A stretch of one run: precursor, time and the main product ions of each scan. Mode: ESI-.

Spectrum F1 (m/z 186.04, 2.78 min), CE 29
mass=91.77 intensity=27; mass=92.74 intensity=21; mass=115.82 intensity=22; mass=123.93 intensity=44; mass=124.89 intensity=43; mass=141.00 intensity=24; mass=145.95 intensity=19; mass=146.98 intensity=46; mass=147.91 intensity=52; mass=149.06 intensity=21; mass=166.02 intensity=38; mass=166.97 intensity=100; mass=168.06 intensity=43; mass=186.14 intensity=17

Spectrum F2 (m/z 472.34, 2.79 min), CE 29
mass=326.00 intensity=10; mass=454.33 intensity=100; mass=455.44 intensity=6

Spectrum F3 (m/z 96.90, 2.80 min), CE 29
mass=52.71 intensity=3; mass=96.65 intensity=100

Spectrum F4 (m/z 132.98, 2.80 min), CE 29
mass=86.92 intensity=1; mass=87.95 intensity=1; mass=88.91 intensity=1; mass=100.85 intensity=1; mass=104.98 intensity=1; mass=114.73 intensity=3; mass=115.88 intensity=1; mass=132.81 intensity=100

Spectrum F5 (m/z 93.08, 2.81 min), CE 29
mass=60.89 intensity=1; mass=92.82 intensity=100

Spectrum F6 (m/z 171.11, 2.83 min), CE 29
mass=124.81 intensity=4; mass=126.16 intensity=1; mass=126.90 intensity=7; mass=152.10 intensity=2; mass=152.91 intensity=10; mass=153.98 intensity=7; mass=170.89 intensity=100

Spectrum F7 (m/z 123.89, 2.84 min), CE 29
mass=61.75 intensity=100; mass=79.58 intensity=79; mass=103.80 intensity=3; mass=104.77 intensity=5; mass=123.80 intensity=24

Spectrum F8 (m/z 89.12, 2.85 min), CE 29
mass=87.96 intensity=21; mass=88.83 intensity=100

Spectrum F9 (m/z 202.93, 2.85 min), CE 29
mass=157.00 intensity=4; mass=171.02 intensity=100

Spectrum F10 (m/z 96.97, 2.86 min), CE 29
mass=52.66 intensity=3; mass=96.70 intensity=100

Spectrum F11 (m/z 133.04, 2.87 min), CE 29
mass=88.93 intensity=1; mass=114.89 intensity=3; mass=132.94 intensity=100

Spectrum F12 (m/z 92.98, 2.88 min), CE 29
mass=72.93 intensity=1; mass=92.83 intensity=100

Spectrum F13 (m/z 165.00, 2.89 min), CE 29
mass=73.79 intensity=19; mass=74.84 intensity=19; mass=86.77 intensity=13; mass=92.82 intensity=18; mass=100.92 intensity=19; mass=101.94 intensity=23; mass=102.86 intensity=13; mass=120.89 intensity=38; mass=132.81 intensity=32; mass=135.86 intensity=18; mass=136.84 intensity=59; mass=146.96 intensity=100; mass=148.75 intensity=47; mass=164.93 intensity=32

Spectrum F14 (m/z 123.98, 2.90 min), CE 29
mass=61.67 intensity=100; mass=78.61 intensity=6; mass=79.55 intensity=78; mass=104.92 intensity=8; mass=123.74 intensity=33

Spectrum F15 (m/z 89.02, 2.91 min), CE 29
mass=70.95 intensity=1; mass=88.71 intensity=100

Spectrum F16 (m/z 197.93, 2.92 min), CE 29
mass=180.91 intensity=100

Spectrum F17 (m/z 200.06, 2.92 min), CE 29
mass=181.94 intensity=26; mass=182.91 intensity=100; mass=183.90 intensity=3

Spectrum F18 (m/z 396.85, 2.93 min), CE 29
mass=197.95 intensity=100

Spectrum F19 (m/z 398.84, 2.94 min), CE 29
mass=197.87 intensity=100; mass=198.92 intensity=60; mass=199.92 intensity=36

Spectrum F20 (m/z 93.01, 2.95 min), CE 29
mass=71.89 intensity=1; mass=92.69 intensity=100

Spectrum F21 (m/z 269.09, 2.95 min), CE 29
mass=100.85 intensity=12; mass=112.86 intensity=5; mass=142.83 intensity=4; mass=158.95 intensity=7; mass=160.92 intensity=100

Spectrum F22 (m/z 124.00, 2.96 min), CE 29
mass=61.66 intensity=100; mass=79.57 intensity=80; mass=104.81 intensity=13; mass=123.88 intensity=32

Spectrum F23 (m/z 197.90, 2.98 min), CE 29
mass=180.75 intensity=100; mass=181.84 intensity=7

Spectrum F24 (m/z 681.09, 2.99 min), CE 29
mass=357.13 intensity=10; mass=519.12 intensity=100

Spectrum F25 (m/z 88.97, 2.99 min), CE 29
mass=87.96 intensity=20; mass=88.79 intensity=100

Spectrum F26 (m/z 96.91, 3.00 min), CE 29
mass=52.71 intensity=3; mass=96.75 intensity=100

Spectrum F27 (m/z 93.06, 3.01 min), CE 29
mass=60.91 intensity=1; mass=73.90 intensity=1; mass=92.72 intensity=100

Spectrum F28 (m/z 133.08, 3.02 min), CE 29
mass=60.91 intensity=1; mass=76.90 intensity=1; mass=86.97 intensity=1; mass=88.79 intensity=2; mass=100.11 intensity=1; mass=100.98 intensity=1; mass=113.97 intensity=1; mass=114.87 intensity=3; mass=132.81 intensity=100

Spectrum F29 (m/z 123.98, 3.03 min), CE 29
mass=61.71 intensity=100; mass=79.66 intensity=93; mass=103.87 intensity=3; mass=104.86 intensity=11; mass=123.87 intensity=38

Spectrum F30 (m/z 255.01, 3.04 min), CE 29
mass=167.97 intensity=8; mass=210.92 intensity=6; mass=212.06 intensity=31; mass=213.06 intensity=5; mass=237.15 intensity=5; mass=239.97 intensity=100; mass=241.13 intensity=13; mass=255.00 intensity=42

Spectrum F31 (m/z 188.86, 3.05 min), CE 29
mass=144.81 intensity=100

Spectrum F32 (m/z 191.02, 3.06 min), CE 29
mass=145.96 intensity=12; mass=146.85 intensity=100; mass=147.85 intensity=5

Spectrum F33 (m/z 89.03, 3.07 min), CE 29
mass=57.92 intensity=1; mass=70.93 intensity=1; mass=88.73 intensity=100

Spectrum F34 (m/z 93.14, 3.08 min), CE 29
mass=72.91 intensity=100

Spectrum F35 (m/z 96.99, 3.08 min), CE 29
mass=52.66 intensity=2; mass=96.87 intensity=100

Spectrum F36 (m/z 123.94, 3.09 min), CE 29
mass=61.74 intensity=100; mass=78.97 intensity=16; mass=79.75 intensity=60; mass=104.87 intensity=9; mass=123.87 intensity=32

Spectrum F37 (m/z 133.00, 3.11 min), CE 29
mass=114.92 intensity=3; mass=132.90 intensity=100

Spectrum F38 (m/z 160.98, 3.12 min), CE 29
mass=58.69 intensity=4; mass=72.76 intensity=13; mass=88.76 intensity=8; mass=96.98 intensity=10; mass=98.90 intensity=5; mass=100.94 intensity=13; mass=112.82 intensity=14; mass=114.88 intensity=3; mass=116.75 intensity=100; mass=129.91 intensity=6; mass=130.73 intensity=34; mass=132.85 intensity=30; mass=143.02 intensity=11; mass=160.95 intensity=19

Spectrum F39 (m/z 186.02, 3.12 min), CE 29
mass=91.64 intensity=20; mass=92.83 intensity=22; mass=115.90 intensity=17; mass=122.92 intensity=17; mass=123.96 intensity=32; mass=125.05 intensity=44; mass=140.14 intensity=14; mass=140.96 intensity=26; mass=141.85 intensity=13; mass=146.92 intensity=34; mass=148.08 intensity=29; mass=165.92 intensity=41; mass=166.90 intensity=100; mass=168.01 intensity=41

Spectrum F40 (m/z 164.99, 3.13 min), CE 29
mass=73.87 intensity=21; mass=74.78 intensity=24; mass=92.85 intensity=26; mass=100.81 intensity=18; mass=101.92 intensity=21; mass=120.81 intensity=38; mass=132.75 intensity=43; mass=136.13 intensity=32; mass=137.01 intensity=70; mass=146.24 intensity=13; mass=146.95 intensity=100; mass=147.99 intensity=13; mass=148.91 intensity=59; mass=164.81 intensity=38

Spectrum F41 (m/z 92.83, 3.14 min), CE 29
mass=60.93 intensity=1; mass=71.89 intensity=1; mass=92.82 intensity=100

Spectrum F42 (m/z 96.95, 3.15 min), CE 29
mass=52.76 intensity=3; mass=96.73 intensity=100

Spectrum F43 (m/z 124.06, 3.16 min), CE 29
mass=61.79 intensity=100; mass=79.10 intensity=21; mass=79.81 intensity=69; mass=104.93 intensity=9; mass=123.85 intensity=50

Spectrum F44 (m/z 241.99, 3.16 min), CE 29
mass=224.90 intensity=100; mass=225.88 intensity=3

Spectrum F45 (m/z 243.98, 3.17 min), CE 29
mass=225.90 intensity=10; mass=226.82 intensity=100; mass=227.88 intensity=7

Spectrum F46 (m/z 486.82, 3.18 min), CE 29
mass=225.00 intensity=5; mass=226.97 intensity=4; mass=242.06 intensity=100; mass=243.24 intensity=17; mass=244.00 intensity=85

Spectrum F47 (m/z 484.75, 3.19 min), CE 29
mass=224.95 intensity=5; mass=241.86 intensity=100

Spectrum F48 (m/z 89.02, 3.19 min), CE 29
mass=58.93 intensity=1; mass=88.83 intensity=100

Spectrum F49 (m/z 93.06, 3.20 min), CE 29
mass=60.93 intensity=1; mass=92.75 intensity=100

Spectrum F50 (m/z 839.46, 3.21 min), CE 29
mass=682.28 intensity=6; mass=747.39 intensity=16; mass=748.57 intensity=8; mass=779.41 intensity=81; mass=780.52 intensity=29; mass=789.39 intensity=9; mass=790.51 intensity=6; mass=807.29 intensity=100; mass=808.37 intensity=41; mass=821.41 intensity=29; mass=822.48 intensity=11

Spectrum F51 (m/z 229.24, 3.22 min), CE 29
mass=129.79 intensity=65; mass=130.94 intensity=4; mass=185.08 intensity=100; mass=186.11 intensity=12

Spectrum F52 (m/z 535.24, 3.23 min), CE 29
mass=503.30 intensity=100; mass=504.35 intensity=15; mass=517.25 intensity=10

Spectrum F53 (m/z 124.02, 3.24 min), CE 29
mass=59.69 intensity=3; mass=61.78 intensity=100; mass=79.55 intensity=88; mass=91.78 intensity=4; mass=92.96 intensity=3; mass=103.81 intensity=3; mass=104.84 intensity=11; mass=105.67 intensity=3; mass=123.82 intensity=38

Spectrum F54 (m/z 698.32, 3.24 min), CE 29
mass=666.40 intensity=100; mass=667.36 intensity=25

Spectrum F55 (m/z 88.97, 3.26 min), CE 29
mass=57.95 intensity=1; mass=70.97 intensity=1; mass=88.70 intensity=100

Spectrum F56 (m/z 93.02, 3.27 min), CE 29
mass=60.99 intensity=1; mass=92.82 intensity=100

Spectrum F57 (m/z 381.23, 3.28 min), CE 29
mass=130.89 intensity=5; mass=148.93 intensity=4; mass=160.85 intensity=6; mass=249.10 intensity=100; mass=250.10 intensity=7

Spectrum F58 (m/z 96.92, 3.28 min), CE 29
mass=52.64 intensity=3; mass=96.64 intensity=100

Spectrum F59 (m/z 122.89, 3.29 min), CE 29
mass=58.87 intensity=2; mass=59.88 intensity=2; mass=62.02 intensity=1; mass=77.79 intensity=11; mass=78.90 intensity=2; mass=90.75 intensity=2; mass=93.88 intensity=1; mass=103.96 intensity=4; mass=104.82 intensity=3; mass=107.91 intensity=1; mass=122.89 intensity=100

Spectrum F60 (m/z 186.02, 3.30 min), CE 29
mass=90.85 intensity=18; mass=91.80 intensity=21; mass=92.90 intensity=26; mass=115.98 intensity=19; mass=121.84 intensity=17; mass=123.90 intensity=35; mass=124.87 intensity=44; mass=141.01 intensity=34; mass=146.91 intensity=39; mass=147.91 intensity=44; mass=155.02 intensity=17; mass=165.71 intensity=38; mass=166.87 intensity=100; mass=167.81 intensity=54

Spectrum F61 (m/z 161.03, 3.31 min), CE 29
mass=72.80 intensity=14; mass=82.88 intensity=4; mass=84.77 intensity=5; mass=88.80 intensity=12; mass=96.95 intensity=8; mass=98.87 intensity=5; mass=100.89 intensity=13; mass=112.72 intensity=16; mass=116.77 intensity=100; mass=129.82 intensity=4; mass=130.78 intensity=28; mass=132.65 intensity=36; mass=143.01 intensity=8; mass=160.92 intensity=20

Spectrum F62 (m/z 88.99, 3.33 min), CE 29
mass=70.89 intensity=1; mass=88.75 intensity=100

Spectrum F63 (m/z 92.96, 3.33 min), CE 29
mass=72.88 intensity=1; mass=92.82 intensity=100

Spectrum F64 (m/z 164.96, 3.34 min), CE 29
mass=73.67 intensity=27; mass=74.84 intensity=13; mass=92.92 intensity=14; mass=100.89 intensity=18; mass=101.79 intensity=12; mass=120.84 intensity=37; mass=131.90 intensity=12; mass=132.88 intensity=36; mass=135.89 intensity=26; mass=136.94 intensity=84; mass=146.90 intensity=100; mass=148.75 intensity=59; mass=149.88 intensity=12; mass=165.00 intensity=42

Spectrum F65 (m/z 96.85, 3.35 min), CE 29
mass=52.71 intensity=4; mass=96.65 intensity=100

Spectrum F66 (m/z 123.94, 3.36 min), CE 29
mass=59.88 intensity=3; mass=61.76 intensity=100; mass=78.93 intensity=12; mass=79.81 intensity=75; mass=104.96 intensity=8; mass=123.92 intensity=30

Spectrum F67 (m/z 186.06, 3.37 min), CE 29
mass=90.89 intensity=15; mass=91.85 intensity=27; mass=92.83 intensity=20; mass=115.92 intensity=20; mass=122.99 intensity=13; mass=123.78 intensity=42; mass=124.96 intensity=45; mass=140.98 intensity=23; mass=146.81 intensity=36; mass=147.83 intensity=45; mass=148.93 intensity=13; mass=165.99 intensity=42; mass=166.92 intensity=100; mass=167.88 intensity=64

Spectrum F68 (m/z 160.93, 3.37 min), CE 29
mass=58.77 intensity=7; mass=72.76 intensity=12; mass=84.74 intensity=6; mass=88.77 intensity=9; mass=96.67 intensity=10; mass=100.80 intensity=16; mass=112.88 intensity=13; mass=114.70 intensity=7; mass=116.76 intensity=100; mass=129.91 intensity=9; mass=130.94 intensity=30; mass=132.98 intensity=25; mass=142.77 intensity=17; mass=160.99 intensity=20

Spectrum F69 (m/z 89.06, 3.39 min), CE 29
mass=87.69 intensity=14; mass=88.69 intensity=100

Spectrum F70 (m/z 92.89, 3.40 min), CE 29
mass=91.92 intensity=10; mass=92.84 intensity=100

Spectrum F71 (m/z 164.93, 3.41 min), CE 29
mass=73.76 intensity=5; mass=74.74 intensity=4; mass=92.91 intensity=3; mass=100.73 intensity=4; mass=101.90 intensity=5; mass=118.89 intensity=3; mass=120.85 intensity=9; mass=132.94 intensity=9; mass=135.79 intensity=5; mass=136.89 intensity=19; mass=147.04 intensity=18; mass=148.95 intensity=16; mass=150.02 intensity=8; mass=164.93 intensity=100

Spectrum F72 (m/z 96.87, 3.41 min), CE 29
mass=52.70 intensity=3; mass=96.72 intensity=100

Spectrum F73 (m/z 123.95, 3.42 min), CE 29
mass=61.76 intensity=100; mass=79.15 intensity=23; mass=79.79 intensity=50; mass=90.76 intensity=4; mass=91.77 intensity=3; mass=103.83 intensity=4; mass=104.77 intensity=11; mass=123.89 intensity=39

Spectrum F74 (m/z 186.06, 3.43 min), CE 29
mass=90.87 intensity=19; mass=91.92 intensity=20; mass=92.95 intensity=22; mass=116.01 intensity=19; mass=121.92 intensity=20; mass=122.75 intensity=19; mass=123.93 intensity=43; mass=124.86 intensity=60; mass=141.03 intensity=39; mass=146.84 intensity=54; mass=147.91 intensity=44; mass=165.73 intensity=41; mass=166.85 intensity=100; mass=167.91 intensity=55

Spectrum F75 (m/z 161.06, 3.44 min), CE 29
mass=72.84 intensity=14; mass=84.80 intensity=4; mass=88.79 intensity=13; mass=96.87 intensity=9; mass=100.73 intensity=17; mass=112.87 intensity=16; mass=116.83 intensity=100; mass=130.18 intensity=7; mass=130.81 intensity=20; mass=132.02 intensity=4; mass=132.86 intensity=32; mass=133.94 intensity=5; mass=142.87 intensity=7; mass=160.94 intensity=18

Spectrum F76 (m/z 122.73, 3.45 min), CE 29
mass=58.83 intensity=2; mass=59.80 intensity=3; mass=77.82 intensity=8; mass=104.92 intensity=2; mass=122.82 intensity=100

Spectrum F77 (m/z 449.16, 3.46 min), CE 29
mass=239.06 intensity=20; mass=241.00 intensity=100; mass=242.00 intensity=8; mass=256.94 intensity=68; mass=257.91 intensity=4; mass=259.06 intensity=4

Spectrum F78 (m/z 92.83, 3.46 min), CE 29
mass=89.93 intensity=1; mass=92.67 intensity=100

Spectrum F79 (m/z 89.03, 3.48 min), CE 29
mass=87.92 intensity=23; mass=88.81 intensity=100

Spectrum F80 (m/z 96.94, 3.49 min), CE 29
mass=52.76 intensity=3; mass=96.55 intensity=100

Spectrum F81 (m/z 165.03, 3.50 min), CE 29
mass=73.68 intensity=22; mass=74.81 intensity=20; mass=92.87 intensity=18; mass=100.79 intensity=30; mass=101.66 intensity=16; mass=120.90 intensity=41; mass=132.93 intensity=41; mass=133.99 intensity=13; mass=135.91 intensity=30; mass=136.99 intensity=89; mass=146.86 intensity=100; mass=147.84 intensity=12; mass=148.89 intensity=74; mass=164.85 intensity=52

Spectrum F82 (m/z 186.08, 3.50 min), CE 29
mass=90.93 intensity=17; mass=91.86 intensity=25; mass=92.90 intensity=24; mass=115.90 intensity=23; mass=123.00 intensity=17; mass=123.92 intensity=40; mass=124.99 intensity=48; mass=141.02 intensity=36; mass=142.09 intensity=18; mass=146.87 intensity=43; mass=148.00 intensity=56; mass=165.98 intensity=37; mass=166.95 intensity=100; mass=168.03 intensity=58

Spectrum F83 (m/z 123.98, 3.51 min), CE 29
mass=59.82 intensity=3; mass=61.72 intensity=100; mass=79.61 intensity=79; mass=90.72 intensity=3; mass=104.87 intensity=13; mass=124.01 intensity=64

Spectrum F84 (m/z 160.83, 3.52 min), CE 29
mass=58.82 intensity=5; mass=72.84 intensity=12; mass=84.55 intensity=6; mass=88.84 intensity=8; mass=96.89 intensity=7; mass=100.86 intensity=10; mass=112.91 intensity=16; mass=116.09 intensity=7; mass=116.82 intensity=100; mass=129.81 intensity=9; mass=130.85 intensity=32; mass=132.78 intensity=33; mass=142.94 intensity=8; mass=161.03 intensity=25

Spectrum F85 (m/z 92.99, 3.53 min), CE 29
mass=72.89 intensity=1; mass=89.95 intensity=1; mass=92.83 intensity=100

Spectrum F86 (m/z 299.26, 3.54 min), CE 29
mass=138.92 intensity=10; mass=142.94 intensity=29; mass=148.98 intensity=18; mass=155.03 intensity=13; mass=164.91 intensity=18; mass=181.03 intensity=26; mass=182.98 intensity=74; mass=192.94 intensity=16; mass=201.10 intensity=100; mass=202.01 intensity=11; mass=210.87 intensity=16; mass=219.11 intensity=29; mass=263.15 intensity=60; mass=281.14 intensity=43

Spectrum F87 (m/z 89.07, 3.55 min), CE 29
mass=87.89 intensity=16; mass=88.84 intensity=100

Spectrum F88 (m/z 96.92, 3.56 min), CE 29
mass=52.71 intensity=3; mass=96.71 intensity=100

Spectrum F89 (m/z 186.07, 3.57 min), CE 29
mass=90.87 intensity=23; mass=91.96 intensity=19; mass=92.90 intensity=25; mass=115.94 intensity=19; mass=122.79 intensity=11; mass=123.81 intensity=38; mass=124.83 intensity=43; mass=141.04 intensity=27; mass=146.92 intensity=37; mass=147.88 intensity=40; mass=154.98 intensity=12; mass=165.90 intensity=29; mass=166.98 intensity=100; mass=167.88 intensity=48

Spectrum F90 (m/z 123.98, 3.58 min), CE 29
mass=59.90 intensity=3; mass=61.73 intensity=100; mass=79.59 intensity=81; mass=104.74 intensity=7; mass=123.86 intensity=45

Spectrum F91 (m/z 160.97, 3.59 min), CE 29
mass=58.82 intensity=8; mass=72.85 intensity=12; mass=82.67 intensity=7; mass=88.77 intensity=17; mass=96.77 intensity=8; mass=98.82 intensity=7; mass=100.81 intensity=16; mass=112.88 intensity=17; mass=114.97 intensity=7; mass=116.81 intensity=100; mass=130.89 intensity=29; mass=132.91 intensity=27; mass=142.81 intensity=10; mass=161.02 intensity=22

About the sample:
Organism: Nicotiana tabacum
Preparation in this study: Lyophilized leaf (6 mg) extracted in methanol with recovery standards on a MicroLab STAR system; split for LC and GC. LC-MS on Thermo LTQ in positive and negative ion modes.
Material: leaf
Method: LC-MS negative ion mode, Thermo LTQ
Strain: White Burley
Title: M-CMV infected Nicotiana tabacum
